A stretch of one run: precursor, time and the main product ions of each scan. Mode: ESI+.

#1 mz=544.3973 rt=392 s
[135.080,11.1]
[142.157,10.2]
[186.183,5.6]
[186.218,4.4]
[209.114,4.0]
[488.332,10.6]
[544.397,100.0]

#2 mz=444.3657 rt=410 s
[91.055,3.9]
[93.072,5.2]
[95.086,7.8]
[97.101,3.7]
[99.045,15.1]
[105.069,4.1]
[107.087,3.5]
[109.103,5.6]
[119.084,3.9]
[121.102,3.9]
[123.116,4.8]
[133.100,4.1]
[135.117,4.9]
[137.130,3.1]
[147.118,4.9]
[149.130,4.1]
[163.148,4.1]
[175.147,3.8]
[245.222,17.6]
[246.221,3.3]
[263.235,12.5]
[307.260,100.0]
[308.263,23.2]
[309.268,4.0]
[325.270,20.2]
[326.277,8.8]
[444.364,38.4]

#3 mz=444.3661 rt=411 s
[95.086,11.3]
[99.044,17.6]
[100.050,3.6]
[107.083,4.4]
[109.101,9.4]
[111.081,3.6]
[119.085,4.1]
[121.101,4.4]
[133.102,6.1]
[135.081,5.8]
[135.116,3.9]
[137.129,11.3]
[147.115,13.0]
[153.089,4.5]
[161.131,8.7]
[163.146,6.2]
[189.164,5.1]
[245.225,23.1]
[263.232,15.4]
[264.234,7.2]
[307.259,100.0]
[308.264,25.2]
[309.265,4.2]
[323.258,6.9]
[325.269,18.8]
[326.272,4.2]
[442.352,3.8]
[444.364,57.2]

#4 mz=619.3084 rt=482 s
[499.358,9.6]
[539.348,3.1]
[617.423,36.6]
[619.308,100.0]

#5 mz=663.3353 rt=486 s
[661.445,58.6]
[663.334,100.0]

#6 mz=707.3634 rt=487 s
[587.408,5.0]
[605.420,4.8]
[705.475,25.7]
[707.360,100.0]

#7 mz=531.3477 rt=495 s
[531.347,100.0]

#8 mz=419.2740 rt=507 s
[293.129,5.0]
[297.277,17.7]
[298.279,12.6]
[299.281,4.3]
[419.272,100.0]

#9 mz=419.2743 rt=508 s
[155.067,3.0]
[293.131,4.8]
[297.276,38.1]
[298.278,13.4]
[299.281,4.1]
[399.250,2.6]
[416.370,4.7]
[417.368,4.5]
[419.274,100.0]

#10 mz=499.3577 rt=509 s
[415.171,4.1]
[499.357,100.0]

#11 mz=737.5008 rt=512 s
[737.500,100.0]

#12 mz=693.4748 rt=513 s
[283.258,0.9]
[693.474,100.0]

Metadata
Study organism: Homo sapiens
Acquired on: maXis
Sample: health: no asthma; material: child mattress dust
Title: Mattress Dust
